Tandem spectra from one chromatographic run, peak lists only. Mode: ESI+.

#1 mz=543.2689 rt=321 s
m/e | 119.0779 | 127.0620 | 130.1560 | 146.9744 | 147.9762 | 176.9896 | 184.0680 | 185.9853 | 226.9412 | 247.1131 | 360.8829 | 370.8762 | 437.1906 | 438.1910 | 442.1700 | 453.1523 | 471.1794 | 485.2637
Intensity | 103 | 189 | 132 | 218 | 105 | 121 | 220 | 125 | 107 | 111 | 103 | 103 | 1000 | 356 | 105 | 109 | 121 | 216

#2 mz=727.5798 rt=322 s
m/e | 111.0754 | 211.0972 | 242.2802 | 259.0930 | 297.3408 | 307.3197 | 310.1758 | 313.3528 | 314.3581 | 315.2350 | 316.3138 | 397.1742 | 437.1867 | 438.1920 | 440.7577 | 518.1326 | 577.6874 | 640.1943
Intensity | 202 | 164 | 193 | 173 | 173 | 164 | 226 | 1000 | 503 | 179 | 521 | 182 | 789 | 244 | 211 | 190 | 193 | 182

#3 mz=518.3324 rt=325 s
m/e | 86.0016 | 104.0975 | 146.9738 | 184.0679 | 202.1011 | 221.0371 | 247.0166 | 258.1173 | 261.0953 | 289.0551 | 339.2990 | 421.4718 | 437.1885 | 437.2522 | 457.2068 | 459.2477 | 460.2345 | 487.2816
Intensity | 155 | 276 | 164 | 1000 | 167 | 161 | 148 | 170 | 151 | 176 | 151 | 188 | 324 | 194 | 188 | 348 | 158 | 188

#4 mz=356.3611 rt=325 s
m/e | 102.0827 | 110.0608 | 112.1074 | 119.0803 | 127.0808 | 161.9669 | 164.1468 | 196.2023 | 226.9386 | 251.1173 | 270.1450 | 314.1340 | 314.2010 | 336.3224 | 337.1950 | 338.3360 | 342.2776 | 354.3373
Intensity | 325 | 656 | 344 | 344 | 440 | 395 | 242 | 261 | 268 | 363 | 268 | 312 | 338 | 357 | 293 | 1000 | 312 | 516

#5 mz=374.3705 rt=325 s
m/e | 105.0592 | 110.0984 | 150.1043 | 181.0909 | 183.1045 | 184.9317 | 211.0626 | 248.1655 | 271.1597 | 284.2852 | 312.3213 | 313.3246 | 313.3587 | 314.3421 | 328.3216 | 332.2193 | 333.2137 | 372.2422
Intensity | 296 | 253 | 280 | 323 | 215 | 215 | 301 | 269 | 285 | 263 | 1000 | 398 | 274 | 290 | 247 | 269 | 258 | 312

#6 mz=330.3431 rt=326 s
m/e | 103.0843 | 106.0773 | 107.0488 | 124.9501 | 130.0973 | 138.0468 | 192.9111 | 213.1112 | 216.0723 | 249.0565 | 257.0126 | 284.2901 | 285.1682 | 292.1176 | 293.1693 | 297.0142 | 312.3234 | 313.3289
Intensity | 1000 | 707 | 543 | 362 | 362 | 448 | 440 | 388 | 397 | 448 | 371 | 983 | 491 | 379 | 379 | 397 | 500 | 897

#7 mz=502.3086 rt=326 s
m/e | 124.9864 | 161.1249 | 184.0751 | 203.0181 | 209.0902 | 251.0543 | 283.1325 | 333.9078 | 351.8549 | 367.0897 | 410.2863 | 437.1907 | 437.8350 | 438.2026 | 440.8208 | 453.1448 | 471.1805 | 472.1893
Intensity | 507 | 273 | 278 | 229 | 242 | 256 | 233 | 256 | 273 | 238 | 256 | 1000 | 265 | 318 | 242 | 273 | 233 | 233

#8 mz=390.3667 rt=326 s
m/e | 132.0906 | 149.0142 | 158.1111 | 214.1260 | 226.9447 | 240.2593 | 284.2903 | 285.2959 | 300.2530 | 302.3008 | 308.8705 | 310.9089 | 328.3182 | 329.3174 | 335.6989 | 339.2221 | 360.2604 | 370.8847
Intensity | 386 | 352 | 331 | 407 | 290 | 317 | 552 | 331 | 352 | 427 | 290 | 290 | 1000 | 414 | 310 | 331 | 338 | 317

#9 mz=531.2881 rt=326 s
m/e | 101.0601 | 111.0357 | 119.0783 | 133.0560 | 144.0793 | 161.0643 | 169.1241 | 184.0752 | 201.0842 | 209.1219 | 263.1267 | 275.0757 | 329.2019 | 329.7219 | 330.1375 | 337.1330 | 390.2976 | 528.0070
Intensity | 405 | 344 | 1000 | 319 | 362 | 301 | 313 | 460 | 276 | 331 | 607 | 307 | 276 | 282 | 276 | 288 | 331 | 460

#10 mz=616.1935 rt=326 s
m/e | 77.9567 | 119.0760 | 172.0605 | 207.1070 | 303.9496 | 311.1264 | 370.8770 | 376.2142 | 437.1904 | 450.0753 | 464.5104 | 474.0221 | 482.2967 | 549.3298 | 555.1646 | 560.3613 | 594.3178 | 614.0988
Intensity | 340 | 575 | 319 | 354 | 326 | 333 | 411 | 411 | 1000 | 369 | 390 | 354 | 369 | 340 | 333 | 347 | 340 | 411

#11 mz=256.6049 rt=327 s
m/e | 107.0777 | 110.9670 | 119.0781 | 130.9929 | 134.9389 | 135.0733 | 136.0775 | 140.9784 | 141.0314 | 142.9946 | 143.0351 | 147.0314 | 158.0048 | 169.0411 | 178.0519 | 180.0482 | 185.0101 | 209.0469
Intensity | 560 | 314 | 289 | 224 | 231 | 1000 | 505 | 516 | 253 | 357 | 245 | 253 | 227 | 238 | 260 | 245 | 238 | 336

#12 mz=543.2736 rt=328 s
m/e | 64.0252 | 119.0802 | 127.0687 | 128.8814 | 135.0753 | 165.0835 | 184.0672 | 215.0381 | 240.1358 | 245.0847 | 251.0573 | 300.1838 | 379.1485 | 408.3378 | 437.1905 | 438.1933 | 442.2962 | 469.2000
Intensity | 128 | 118 | 165 | 116 | 135 | 138 | 269 | 160 | 145 | 160 | 140 | 145 | 128 | 121 | 1000 | 259 | 116 | 135

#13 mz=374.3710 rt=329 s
m/e | 102.0827 | 104.9919 | 116.0858 | 117.8827 | 123.0757 | 124.9879 | 130.0565 | 139.0327 | 214.2134 | 254.2438 | 268.3006 | 304.9841 | 312.3224 | 313.3195 | 314.3351 | 315.3271 | 356.3422 | 372.2384
Intensity | 197 | 210 | 241 | 197 | 210 | 307 | 180 | 272 | 228 | 447 | 206 | 180 | 1000 | 193 | 215 | 206 | 193 | 246

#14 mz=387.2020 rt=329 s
m/e | 101.0530 | 146.1152 | 157.0770 | 175.0090 | 177.0117 | 180.9732 | 193.0133 | 201.1632 | 213.9456 | 227.0016 | 231.0690 | 275.0694 | 276.0632 | 284.2879 | 328.3181 | 332.1396 | 334.8391 | 372.3497
Intensity | 116 | 126 | 116 | 1000 | 131 | 116 | 116 | 145 | 165 | 162 | 128 | 169 | 133 | 220 | 228 | 128 | 145 | 138

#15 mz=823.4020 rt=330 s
m/e | 119.0804 | 184.0651 | 288.9301 | 405.2165 | 408.3061 | 412.3322 | 436.8449 | 437.1910 | 437.2318 | 438.1963 | 438.2320 | 439.2041 | 462.8826 | 507.1692 | 538.1450 | 627.1590 | 741.4963 | 777.1063
Intensity | 97 | 97 | 93 | 102 | 95 | 99 | 108 | 1000 | 266 | 309 | 256 | 104 | 114 | 125 | 97 | 99 | 106 | 116

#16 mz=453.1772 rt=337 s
m/e | 107.0755 | 155.0116 | 160.1364 | 164.0015 | 182.0775 | 185.1076 | 203.1774 | 218.0332 | 249.9930 | 258.0949 | 270.9762 | 280.2965 | 283.2763 | 283.9833 | 294.9741 | 313.2693 | 314.2781 | 393.0340
Intensity | 239 | 211 | 206 | 215 | 194 | 247 | 178 | 202 | 287 | 243 | 239 | 178 | 211 | 182 | 215 | 1000 | 206 | 251

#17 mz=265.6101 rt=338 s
m/e | 102.9187 | 105.0604 | 133.0299 | 134.1013 | 135.0706 | 136.1086 | 156.0389 | 156.9723 | 158.9853 | 168.1577 | 169.0455 | 176.9997 | 178.0500 | 218.0244 | 219.0067 | 223.1155 | 228.9843 | 254.0865
Intensity | 366 | 337 | 337 | 389 | 417 | 360 | 314 | 337 | 377 | 389 | 1000 | 320 | 383 | 326 | 389 | 383 | 320 | 371

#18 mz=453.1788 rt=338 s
m/e | 95.0768 | 141.0977 | 142.9995 | 155.0117 | 193.8296 | 235.1216 | 258.9075 | 275.2539 | 280.2957 | 282.3095 | 294.1820 | 298.3063 | 313.1863 | 313.2686 | 313.3307 | 314.1306 | 363.6860 | 387.2417
Intensity | 365 | 337 | 348 | 365 | 321 | 293 | 332 | 326 | 646 | 282 | 287 | 492 | 365 | 1000 | 298 | 293 | 293 | 321

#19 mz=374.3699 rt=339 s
m/e | 102.0842 | 145.0961 | 146.1116 | 147.1186 | 168.1062 | 176.7875 | 181.0937 | 192.9387 | 194.1899 | 267.1125 | 268.2971 | 270.2661 | 286.0020 | 312.3231 | 313.2074 | 313.3284 | 334.1696 | 356.3422
Intensity | 156 | 153 | 146 | 166 | 159 | 186 | 200 | 156 | 149 | 149 | 136 | 149 | 176 | 1000 | 166 | 264 | 193 | 190

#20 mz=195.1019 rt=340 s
m/e | 79.9775 | 91.0424 | 97.9598 | 101.9440 | 110.0106 | 121.0227 | 122.0279 | 122.0886 | 126.9439 | 135.9948 | 136.9873 | 139.0301 | 140.9487 | 149.0529 | 156.9646 | 171.0466 | 173.0246 | 176.9740
Intensity | 347 | 428 | 476 | 299 | 306 | 1000 | 517 | 313 | 367 | 422 | 381 | 374 | 435 | 333 | 408 | 428 | 340 | 340

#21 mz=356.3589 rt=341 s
m/e | 103.0802 | 106.0816 | 113.0299 | 120.0767 | 133.0618 | 139.0067 | 185.0399 | 191.0116 | 208.9462 | 217.1028 | 248.8993 | 255.0387 | 312.3240 | 313.1931 | 316.1506 | 337.0669 | 338.3379 | 354.3350
Intensity | 658 | 721 | 494 | 684 | 835 | 608 | 569 | 696 | 671 | 734 | 519 | 506 | 696 | 506 | 557 | 519 | 1000 | 658

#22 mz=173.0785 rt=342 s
m/e | 116.0578 | 118.0576 | 142.0682 | 144.0720 | 155.0537 | 156.9742 | 158.0884 | 159.0831 | 159.1007 | 160.0935 | 161.0970 | 169.8077
Intensity | 490 | 663 | 479 | 551 | 306 | 582 | 428 | 1000 | 184 | 531 | 408 | 306

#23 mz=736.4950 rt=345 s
m/e | 144.8158 | 184.0682 | 185.0644 | 233.1276 | 267.1190 | 318.2414 | 320.2392 | 331.8098 | 352.2656 | 362.2911 | 421.2310 | 437.1916 | 438.1950 | 439.1978 | 502.3103 | 528.1899 | 569.2836 | 659.2062
Intensity | 63 | 152 | 59 | 55 | 55 | 58 | 53 | 71 | 61 | 63 | 52 | 1000 | 358 | 116 | 53 | 53 | 63 | 54

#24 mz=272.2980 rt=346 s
m/e | 93.0950 | 104.1009 | 119.0782 | 136.9198 | 139.1500 | 158.1834 | 159.0621 | 159.1937 | 167.9888 | 172.0683 | 192.9525 | 197.0477 | 200.0108 | 224.9738 | 228.9663 | 255.0929 | 267.0897 | 270.3091
Intensity | 302 | 281 | 331 | 381 | 396 | 1000 | 374 | 468 | 345 | 489 | 302 | 374 | 381 | 288 | 374 | 353 | 345 | 309

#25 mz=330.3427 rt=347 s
m/e | 92.1105 | 102.0833 | 106.0784 | 136.9268 | 149.0545 | 163.9784 | 210.8457 | 210.9700 | 231.8410 | 268.2947 | 269.3156 | 277.0787 | 285.1208 | 286.3102 | 287.3087 | 309.3284 | 312.3218 | 313.3221
Intensity | 165 | 294 | 609 | 150 | 182 | 174 | 150 | 185 | 159 | 200 | 147 | 150 | 162 | 259 | 185 | 147 | 1000 | 497

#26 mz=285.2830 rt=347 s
m/e | 102.0846 | 104.0987 | 107.0775 | 109.0860 | 113.0510 | 118.9738 | 123.0755 | 131.0794 | 136.9338 | 154.9377 | 176.1081 | 184.0347 | 186.0832 | 190.9621 | 198.9596 | 214.9563 | 241.1078 | 272.9939
Intensity | 545 | 579 | 545 | 659 | 1000 | 807 | 477 | 579 | 420 | 523 | 284 | 205 | 420 | 534 | 625 | 568 | 193 | 489

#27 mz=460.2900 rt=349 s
m/e | 95.0766 | 109.1088 | 120.9568 | 121.0587 | 134.0965 | 226.1447 | 244.2038 | 272.0351 | 290.2808 | 291.2778 | 292.2950 | 338.2804 | 378.1686 | 390.2929 | 402.0538 | 417.2252 | 419.2559 | 431.3268
Intensity | 455 | 697 | 495 | 606 | 475 | 485 | 525 | 515 | 646 | 455 | 525 | 455 | 556 | 444 | 465 | 1000 | 606 | 677

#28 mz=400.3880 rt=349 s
m/e | 108.0266 | 121.0794 | 132.0949 | 147.0701 | 150.1065 | 165.0833 | 255.1623 | 276.0925 | 278.8830 | 291.1929 | 296.3044 | 326.8807 | 336.3242 | 337.3223 | 338.3392 | 339.3370 | 340.3553 | 382.3724
Intensity | 273 | 308 | 263 | 247 | 242 | 293 | 338 | 273 | 258 | 253 | 298 | 268 | 389 | 263 | 1000 | 242 | 253 | 550

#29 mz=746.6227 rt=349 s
m/e | 71.9071 | 183.8319 | 184.0659 | 199.1026 | 199.1531 | 236.1014 | 337.1027 | 352.3434 | 364.3002 | 392.2015 | 437.1882 | 437.7343 | 477.2451 | 501.1418 | 534.3107 | 723.4889 | 744.5912 | 746.6163
Intensity | 130 | 116 | 1000 | 121 | 121 | 145 | 123 | 184 | 155 | 121 | 659 | 126 | 118 | 152 | 138 | 142 | 222 | 227

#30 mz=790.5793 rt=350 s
m/e | 256.8053 | 287.1201 | 353.2823 | 376.3246 | 377.2413 | 379.3312 | 380.3477 | 387.8056 | 422.2900 | 437.1483 | 437.1925 | 438.1967 | 439.1973 | 480.2060 | 527.1843 | 605.5493 | 606.5533 | 635.0204
Intensity | 141 | 129 | 126 | 144 | 129 | 134 | 273 | 129 | 146 | 131 | 1000 | 344 | 134 | 151 | 139 | 399 | 396 | 129

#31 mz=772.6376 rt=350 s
m/e | 104.1192 | 120.0681 | 184.0680 | 184.0939 | 352.3440 | 353.1810 | 357.1479 | 396.3384 | 421.5087 | 422.7145 | 438.1808 | 492.1731 | 508.2448 | 541.8710 | 578.1328 | 608.2899 | 772.6418 | 772.6490
Intensity | 140 | 134 | 1000 | 199 | 120 | 151 | 143 | 126 | 134 | 143 | 132 | 120 | 207 | 146 | 126 | 151 | 120 | 162

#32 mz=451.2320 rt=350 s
m/e | 91.0539 | 95.0826 | 124.0045 | 156.0936 | 160.0002 | 161.9960 | 187.1597 | 249.1036 | 273.9286 | 275.1186 | 280.2930 | 282.2750 | 296.7297 | 298.3066 | 304.0571 | 313.2679 | 314.0389 | 316.9968
Intensity | 167 | 204 | 170 | 167 | 194 | 153 | 184 | 289 | 204 | 170 | 241 | 361 | 153 | 340 | 170 | 1000 | 163 | 163

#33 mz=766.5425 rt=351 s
m/e | 101.0602 | 170.0518 | 171.0730 | 184.0626 | 260.3087 | 261.1632 | 267.1550 | 286.0570 | 303.1124 | 343.2910 | 352.3165 | 437.1906 | 438.1953 | 439.2028 | 440.1991 | 451.2077 | 499.2834 | 652.2172
Intensity | 56 | 58 | 57 | 106 | 52 | 57 | 55 | 52 | 54 | 54 | 307 | 1000 | 325 | 119 | 60 | 100 | 56 | 53

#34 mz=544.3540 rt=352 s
m/e | 104.1022 | 146.9763 | 165.1222 | 184.0651 | 217.1325 | 267.1388 | 269.1097 | 281.1344 | 291.1361 | 294.0219 | 333.1451 | 359.0195 | 363.2919 | 437.1880 | 438.1987 | 483.1819 | 483.2414 | 485.2620
Intensity | 475 | 484 | 418 | 1000 | 426 | 508 | 459 | 394 | 443 | 459 | 492 | 394 | 402 | 697 | 574 | 443 | 459 | 812

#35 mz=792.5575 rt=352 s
m/e | 116.1267 | 184.0710 | 377.2457 | 379.2461 | 379.3106 | 431.2785 | 437.1933 | 438.1991 | 438.2560 | 478.3380 | 481.2011 | 491.8913 | 516.2470 | 518.1699 | 605.5484 | 606.5590 | 753.0811 | 770.6756
Intensity | 189 | 500 | 196 | 196 | 200 | 226 | 1000 | 259 | 196 | 204 | 207 | 256 | 244 | 200 | 607 | 189 | 193 | 219

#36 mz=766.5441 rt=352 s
m/e | 137.0692 | 156.1336 | 184.0699 | 187.1355 | 218.0130 | 325.2758 | 348.2495 | 352.3165 | 396.3389 | 436.2882 | 437.1891 | 438.1993 | 440.3494 | 486.9573 | 560.9179 | 563.5549 | 645.6742 | 646.2861
Intensity | 81 | 77 | 80 | 97 | 78 | 78 | 81 | 411 | 83 | 81 | 1000 | 414 | 86 | 94 | 78 | 97 | 89 | 86

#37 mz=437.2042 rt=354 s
m/e | 70.0616 | 90.9685 | 124.9969 | 136.0554 | 139.1853 | 155.0025 | 156.1111 | 196.9110 | 220.9929 | 266.2797 | 267.2800 | 284.2903 | 299.2556 | 303.1248 | 328.1705 | 345.8687 | 353.0728 | 364.2636
Intensity | 110 | 121 | 110 | 95 | 99 | 292 | 101 | 101 | 123 | 1000 | 302 | 346 | 153 | 108 | 104 | 95 | 115 | 192

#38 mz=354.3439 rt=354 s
m/e | 73.0099 | 103.0904 | 106.0781 | 149.1310 | 192.0968 | 210.9559 | 219.0570 | 246.9856 | 248.9217 | 256.0027 | 270.8127 | 300.9810 | 310.3025 | 312.3406 | 336.3260 | 337.3243 | 338.3379 | 339.2169
Intensity | 292 | 453 | 491 | 391 | 298 | 286 | 342 | 335 | 317 | 286 | 342 | 366 | 323 | 447 | 845 | 354 | 1000 | 304

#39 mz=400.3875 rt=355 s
m/e | 132.0977 | 136.0902 | 157.0971 | 172.9464 | 199.9940 | 226.9418 | 297.3094 | 319.2469 | 336.3258 | 337.2136 | 337.3268 | 338.3365 | 339.3343 | 340.3540 | 341.3510 | 356.8362 | 382.3598 | 398.3593
Intensity | 217 | 233 | 189 | 245 | 237 | 237 | 245 | 249 | 470 | 205 | 221 | 1000 | 422 | 518 | 221 | 201 | 329 | 229

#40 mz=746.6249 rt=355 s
m/e | 123.1111 | 184.0677 | 186.0727 | 279.1496 | 283.0891 | 293.1593 | 332.2087 | 337.0966 | 337.2209 | 339.2956 | 352.3124 | 419.1921 | 420.3456 | 434.1877 | 500.2883 | 536.3005 | 605.5750 | 665.9049
Intensity | 139 | 1000 | 102 | 131 | 100 | 100 | 98 | 120 | 116 | 120 | 131 | 118 | 96 | 92 | 100 | 92 | 102 | 118

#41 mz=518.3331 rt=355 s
m/e | 104.1012 | 104.1150 | 105.1040 | 107.9646 | 164.9863 | 165.1550 | 184.0670 | 185.0777 | 313.2716 | 354.2245 | 365.1591 | 436.1583 | 457.2319 | 459.2462 | 460.2495 | 460.2915 | 502.3275 | 504.3377
Intensity | 116 | 104 | 100 | 95 | 89 | 91 | 1000 | 103 | 204 | 91 | 104 | 86 | 124 | 290 | 134 | 92 | 170 | 86

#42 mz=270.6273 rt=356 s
m/e | 110.9642 | 136.9267 | 139.0254 | 142.0350 | 154.9366 | 165.1243 | 169.0100 | 172.9481 | 174.9439 | 176.9566 | 184.0694 | 212.9976 | 227.0493 | 228.9734 | 233.0665 | 234.9931 | 238.1143 | 247.0445
Intensity | 243 | 622 | 254 | 328 | 339 | 249 | 424 | 1000 | 373 | 271 | 266 | 350 | 384 | 322 | 271 | 305 | 294 | 305

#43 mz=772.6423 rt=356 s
m/e | 86.0901 | 104.0987 | 184.0671 | 185.0722 | 222.0822 | 249.0813 | 305.2409 | 312.6755 | 330.3251 | 359.2750 | 361.2260 | 369.0664 | 396.3366 | 437.1936 | 438.1835 | 440.2314 | 545.3354 | 708.1541
Intensity | 105 | 108 | 1000 | 202 | 127 | 107 | 103 | 103 | 120 | 108 | 179 | 114 | 136 | 159 | 122 | 99 | 110 | 122

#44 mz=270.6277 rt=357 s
m/e | 73.9649 | 102.9209 | 107.0776 | 127.0919 | 135.0752 | 136.9250 | 140.0243 | 154.9365 | 159.1082 | 165.0784 | 169.0437 | 172.9468 | 176.9620 | 180.9583 | 184.0723 | 210.9642 | 220.2124 | 228.9732
Intensity | 367 | 395 | 381 | 388 | 490 | 1000 | 374 | 701 | 388 | 374 | 388 | 524 | 415 | 367 | 401 | 381 | 428 | 605

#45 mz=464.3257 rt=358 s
m/e | 127.0316 | 142.0637 | 155.0021 | 208.1133 | 214.2455 | 292.2982 | 293.2968 | 303.2702 | 308.3079 | 310.3035 | 325.2688 | 326.2748 | 375.3003 | 413.4156 | 419.2446 | 420.2623 | 462.1980 | 462.4145
Intensity | 198 | 216 | 321 | 231 | 209 | 1000 | 433 | 224 | 213 | 470 | 500 | 216 | 202 | 228 | 205 | 302 | 220 | 280

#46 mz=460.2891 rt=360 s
m/e | 109.0964 | 120.0571 | 153.0460 | 155.0094 | 165.0272 | 176.9866 | 181.0453 | 228.9721 | 231.1146 | 264.9931 | 285.9681 | 286.2003 | 292.2975 | 309.0031 | 387.2139 | 400.3679 | 403.9993 | 417.2323
Intensity | 590 | 495 | 524 | 505 | 533 | 867 | 495 | 476 | 495 | 448 | 476 | 486 | 1000 | 457 | 476 | 457 | 495 | 771

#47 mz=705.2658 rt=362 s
m/e | 105.0754 | 184.0654 | 255.1434 | 259.1473 | 291.2271 | 378.3236 | 438.1894 | 438.3023 | 477.1671 | 480.6895 | 521.7526 | 550.2667 | 580.4593 | 584.2185 | 594.1715 | 646.1985 | 684.0615 | 703.6083
Intensity | 277 | 1000 | 287 | 243 | 282 | 238 | 332 | 277 | 248 | 277 | 252 | 282 | 228 | 262 | 282 | 243 | 233 | 228

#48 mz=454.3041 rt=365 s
m/e | 123.1109 | 124.1152 | 125.1413 | 155.0041 | 185.1102 | 191.0363 | 239.2298 | 240.2366 | 275.0830 | 276.2779 | 280.3000 | 281.2986 | 282.2736 | 313.2702 | 314.2710 | 358.0016 | 364.3158 | 379.2763
Intensity | 68 | 64 | 79 | 65 | 69 | 70 | 77 | 126 | 67 | 67 | 93 | 98 | 119 | 1000 | 195 | 65 | 82 | 86

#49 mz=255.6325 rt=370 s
m/e | 102.0868 | 102.9208 | 109.0945 | 118.9162 | 136.9257 | 145.0913 | 153.1176 | 154.9371 | 156.9724 | 167.0760 | 176.9596 | 190.9624 | 202.9620 | 210.1879 | 210.9642 | 228.9738 | 237.0230 | 238.1853
Intensity | 240 | 190 | 198 | 405 | 1000 | 240 | 181 | 460 | 207 | 228 | 198 | 194 | 190 | 308 | 186 | 198 | 186 | 177

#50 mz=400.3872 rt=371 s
m/e | 133.0550 | 133.1032 | 147.0776 | 150.1043 | 157.0521 | 246.7447 | 252.1778 | 268.9137 | 296.2927 | 297.3298 | 320.3176 | 324.9167 | 338.3359 | 339.3413 | 340.3546 | 341.3581 | 363.2650 | 383.3690
Intensity | 112 | 111 | 88 | 92 | 88 | 121 | 88 | 92 | 366 | 86 | 88 | 119 | 1000 | 294 | 138 | 97 | 93 | 85

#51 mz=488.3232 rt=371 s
m/e | 127.0696 | 155.0018 | 176.9840 | 234.0976 | 274.2646 | 303.8976 | 313.2711 | 315.2671 | 318.3051 | 330.0652 | 407.3176 | 416.2966 | 427.2488 | 443.2603 | 445.2658 | 446.2706 | 448.2917 | 478.3332
Intensity | 314 | 489 | 952 | 298 | 287 | 372 | 505 | 287 | 314 | 378 | 287 | 319 | 569 | 388 | 1000 | 452 | 277 | 277

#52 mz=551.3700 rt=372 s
m/e | 134.0921 | 148.1049 | 162.9814 | 172.0970 | 176.9923 | 184.0689 | 208.9953 | 223.0888 | 225.9298 | 324.2930 | 341.3078 | 342.3219 | 461.2718 | 462.2192 | 462.2515 | 475.2016 | 479.2282 | 518.8218
Intensity | 536 | 608 | 557 | 588 | 567 | 1000 | 846 | 547 | 557 | 701 | 701 | 660 | 928 | 588 | 825 | 526 | 846 | 536

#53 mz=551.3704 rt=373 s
m/e | 104.1008 | 166.0667 | 184.0664 | 186.0888 | 194.9962 | 207.9955 | 293.2782 | 336.1764 | 341.3028 | 342.3127 | 372.1400 | 433.2260 | 445.2007 | 461.2635 | 463.3575 | 479.2534 | 525.2354 | 548.3199
Intensity | 515 | 390 | 1000 | 382 | 404 | 537 | 471 | 419 | 441 | 404 | 382 | 441 | 390 | 551 | 426 | 559 | 412 | 397

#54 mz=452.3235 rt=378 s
m/e | 121.0926 | 136.0110 | 196.1240 | 240.0986 | 257.2642 | 280.2953 | 281.2932 | 298.3030 | 299.2982 | 313.2722 | 314.9240 | 331.2168 | 337.1909 | 370.3593 | 393.8346 | 399.2384 | 404.2070 | 433.2134
Intensity | 401 | 297 | 218 | 272 | 277 | 1000 | 243 | 456 | 228 | 322 | 213 | 396 | 208 | 257 | 248 | 267 | 248 | 267

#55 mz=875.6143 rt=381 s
m/e | 104.0999 | 184.0657 | 204.0148 | 266.2773 | 284.2951 | 291.1559 | 437.1897 | 438.2980 | 439.3016 | 504.3468 | 519.2157 | 524.2691 | 536.3459 | 570.3281 | 625.2167 | 701.6891 | 702.3586 | 794.1580
Intensity | 199 | 239 | 223 | 183 | 438 | 191 | 207 | 1000 | 191 | 199 | 191 | 187 | 183 | 251 | 191 | 243 | 271 | 251

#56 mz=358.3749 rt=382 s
m/e | 102.0838 | 106.0766 | 143.9911 | 156.1260 | 173.0433 | 183.0051 | 208.1048 | 209.0760 | 219.0040 | 228.1063 | 242.9623 | 254.1026 | 292.7813 | 299.1561 | 314.3373 | 340.3521 | 341.3548 | 356.3504
Intensity | 374 | 614 | 399 | 319 | 325 | 362 | 295 | 374 | 387 | 282 | 282 | 307 | 338 | 295 | 558 | 1000 | 656 | 914

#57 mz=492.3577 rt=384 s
m/e | 96.0824 | 104.0988 | 155.0059 | 165.0810 | 184.0679 | 214.9565 | 227.9408 | 280.2606 | 317.3156 | 318.1313 | 318.3119 | 320.3271 | 321.3253 | 338.3408 | 353.3022 | 433.3503 | 447.2913 | 477.2327
Intensity | 196 | 273 | 357 | 199 | 409 | 213 | 238 | 196 | 196 | 203 | 294 | 1000 | 262 | 192 | 325 | 224 | 346 | 259

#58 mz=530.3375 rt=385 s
m/e | 97.0893 | 104.1007 | 107.0877 | 133.0918 | 139.1122 | 149.1379 | 175.1009 | 175.1430 | 184.0685 | 205.0332 | 342.3036 | 363.9093 | 365.3073 | 389.3050 | 390.3017 | 471.2814 | 471.3438 | 472.2922
Intensity | 479 | 521 | 462 | 504 | 454 | 513 | 471 | 454 | 588 | 479 | 714 | 479 | 479 | 739 | 1000 | 899 | 529 | 588

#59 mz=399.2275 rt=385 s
m/e | 76.9950 | 133.0571 | 153.0435 | 159.0002 | 180.9568 | 192.9550 | 200.1934 | 236.9980 | 242.9122 | 246.9913 | 254.9686 | 295.2198 | 296.3147 | 337.1726 | 338.3422 | 340.3558 | 341.2674 | 361.2083
Intensity | 279 | 624 | 390 | 331 | 286 | 338 | 377 | 312 | 305 | 377 | 286 | 286 | 344 | 286 | 857 | 1000 | 416 | 292

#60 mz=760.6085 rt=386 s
m/e | 107.8654 | 146.9774 | 173.0115 | 174.0835 | 184.0667 | 185.0752 | 322.2285 | 338.2695 | 343.1389 | 399.2225 | 400.2076 | 421.2344 | 438.1882 | 466.2608 | 501.3468 | 638.9360 | 649.2515 | 758.6144
Intensity | 117 | 117 | 105 | 123 | 1000 | 103 | 113 | 107 | 105 | 103 | 178 | 149 | 107 | 119 | 109 | 103 | 103 | 103

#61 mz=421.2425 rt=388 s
m/e | 146.9754 | 147.0029 | 164.9892 | 168.9561 | 216.1573 | 221.0494 | 231.9264 | 291.1598 | 293.1253 | 321.1419 | 322.1429 | 322.1828 | 333.0579 | 339.2114 | 387.1481 | 419.1740 | 419.2722 | 419.3115
Intensity | 646 | 217 | 209 | 231 | 220 | 473 | 224 | 217 | 292 | 621 | 332 | 242 | 217 | 422 | 303 | 274 | 1000 | 300

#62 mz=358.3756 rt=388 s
m/e | 102.0869 | 106.0856 | 107.0777 | 115.0443 | 127.0787 | 149.0217 | 175.0171 | 211.0195 | 218.1539 | 288.0787 | 296.3241 | 314.3444 | 316.3422 | 340.3528 | 340.3923 | 341.3528 | 343.1841 | 356.3630
Intensity | 311 | 360 | 298 | 416 | 342 | 298 | 273 | 329 | 373 | 298 | 298 | 360 | 360 | 1000 | 342 | 410 | 559 | 304

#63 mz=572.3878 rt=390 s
m/e | 104.0981 | 120.0724 | 151.0148 | 167.9668 | 184.0675 | 205.1246 | 210.1040 | 221.0459 | 287.2717 | 301.1394 | 321.2260 | 325.2357 | 343.1866 | 363.3709 | 483.2420 | 487.2419 | 510.1930 | 511.2091
Intensity | 493 | 398 | 377 | 406 | 1000 | 427 | 471 | 420 | 435 | 449 | 406 | 377 | 406 | 464 | 384 | 384 | 377 | 565

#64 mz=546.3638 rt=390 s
m/e | 104.0979 | 124.9945 | 146.9753 | 155.0909 | 184.0677 | 207.9926 | 230.9847 | 247.1991 | 301.1740 | 315.1821 | 341.2979 | 443.2506 | 459.2052 | 461.2518 | 462.2723 | 485.2537 | 487.2767 | 493.0649
Intensity | 1000 | 257 | 996 | 243 | 615 | 416 | 234 | 239 | 279 | 257 | 372 | 372 | 248 | 332 | 257 | 296 | 783 | 239

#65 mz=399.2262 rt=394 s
m/e | 86.8711 | 119.0759 | 132.0974 | 135.0731 | 141.0646 | 157.9935 | 160.9961 | 175.8233 | 214.1202 | 283.2563 | 298.2980 | 309.0244 | 317.1775 | 340.3520 | 354.2287 | 354.3186 | 355.2067 | 382.2971
Intensity | 386 | 294 | 307 | 373 | 366 | 327 | 444 | 327 | 575 | 301 | 529 | 405 | 307 | 1000 | 386 | 320 | 314 | 307

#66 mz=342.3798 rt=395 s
m/e | 110.1003 | 119.0736 | 136.9221 | 156.1605 | 165.0169 | 173.0743 | 174.1788 | 210.9843 | 212.2282 | 227.2472 | 228.2230 | 228.9720 | 230.2431 | 275.9636 | 283.2560 | 284.7110 | 310.3018 | 324.3568
Intensity | 345 | 309 | 368 | 382 | 382 | 529 | 780 | 375 | 1000 | 345 | 353 | 397 | 463 | 500 | 338 | 316 | 323 | 353

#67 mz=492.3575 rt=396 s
m/e | 98.9746 | 104.0993 | 121.0926 | 127.0740 | 142.0231 | 176.9990 | 182.1955 | 184.0667 | 318.3101 | 320.3241 | 321.3297 | 336.3174 | 338.3331 | 353.3028 | 419.3309 | 446.2690 | 447.2787 | 448.2844
Intensity | 209 | 304 | 193 | 221 | 193 | 251 | 199 | 258 | 301 | 822 | 227 | 230 | 558 | 1000 | 190 | 218 | 313 | 221

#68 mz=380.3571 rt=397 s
m/e | 104.9953 | 118.9109 | 121.8359 | 153.0730 | 154.9248 | 155.0065 | 172.9487 | 198.9483 | 237.1329 | 243.8589 | 250.0808 | 252.2312 | 263.1760 | 267.1576 | 267.1967 | 277.7049 | 331.2103 | 358.2424
Intensity | 427 | 347 | 247 | 247 | 320 | 220 | 400 | 253 | 307 | 320 | 267 | 300 | 280 | 393 | 387 | 333 | 1000 | 280

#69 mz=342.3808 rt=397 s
m/e | 113.0531 | 119.0780 | 145.0911 | 147.1112 | 149.1282 | 153.0460 | 156.1754 | 174.1754 | 190.9538 | 209.0727 | 228.9690 | 230.2416 | 242.2832 | 268.1602 | 282.1754 | 284.2614 | 286.3041 | 297.1853
Intensity | 505 | 587 | 464 | 567 | 557 | 649 | 526 | 546 | 557 | 526 | 474 | 1000 | 485 | 495 | 505 | 742 | 474 | 546

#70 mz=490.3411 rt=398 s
m/e | 105.0673 | 109.0922 | 168.0647 | 176.9870 | 194.9972 | 209.1106 | 318.3102 | 319.3133 | 320.3254 | 336.3253 | 338.3347 | 353.3040 | 361.2688 | 416.2969 | 418.2899 | 445.2705 | 446.2695 | 447.2777
Intensity | 125 | 163 | 125 | 258 | 161 | 115 | 1000 | 412 | 485 | 137 | 165 | 227 | 121 | 176 | 128 | 299 | 157 | 251

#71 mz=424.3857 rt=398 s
m/e | 95.0786 | 109.0943 | 127.0358 | 166.9342 | 170.0877 | 181.0211 | 183.9749 | 184.0739 | 198.9735 | 210.9670 | 216.9766 | 222.0170 | 228.9780 | 240.0277 | 285.1812 | 320.1925 | 332.7558 | 357.1286
Intensity | 393 | 418 | 541 | 402 | 434 | 402 | 500 | 1000 | 483 | 549 | 607 | 443 | 426 | 426 | 418 | 402 | 426 | 402

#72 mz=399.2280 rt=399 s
m/e | 102.0867 | 111.1088 | 124.9944 | 134.9965 | 186.0804 | 296.3270 | 298.3082 | 314.2448 | 317.2726 | 331.2041 | 340.1938 | 340.3528 | 340.4073 | 375.2378 | 380.9788 | 382.3130 | 383.3162 | 387.3623
Intensity | 94 | 91 | 88 | 86 | 108 | 88 | 127 | 88 | 95 | 141 | 94 | 1000 | 103 | 95 | 98 | 162 | 92 | 92

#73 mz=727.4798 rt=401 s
m/e | 165.0834 | 177.1022 | 211.1231 | 219.1125 | 261.2205 | 276.1918 | 335.1336 | 339.2880 | 368.9289 | 375.2419 | 399.2148 | 401.1718 | 420.2021 | 421.2876 | 447.2092 | 448.3248 | 462.7662 | 724.5171
Intensity | 593 | 491 | 445 | 445 | 528 | 509 | 445 | 861 | 602 | 472 | 1000 | 472 | 611 | 491 | 546 | 518 | 528 | 500

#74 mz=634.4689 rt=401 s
m/e | 107.0816 | 117.0868 | 133.0793 | 168.1059 | 209.1130 | 247.1991 | 291.2225 | 292.2398 | 302.1330 | 312.3273 | 333.1189 | 333.2387 | 403.8552 | 447.2555 | 510.4533 | 563.3033 | 581.2392 | 618.4146
Intensity | 615 | 434 | 926 | 451 | 484 | 533 | 1000 | 443 | 492 | 574 | 574 | 426 | 443 | 500 | 426 | 500 | 951 | 598

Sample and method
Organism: Homo sapiens
MS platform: maXis
Sample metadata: clinical group: cystic fibrosis; material: sputum; extract: ethyl acetate then methanol
Title: Old Sputum Longitudinal
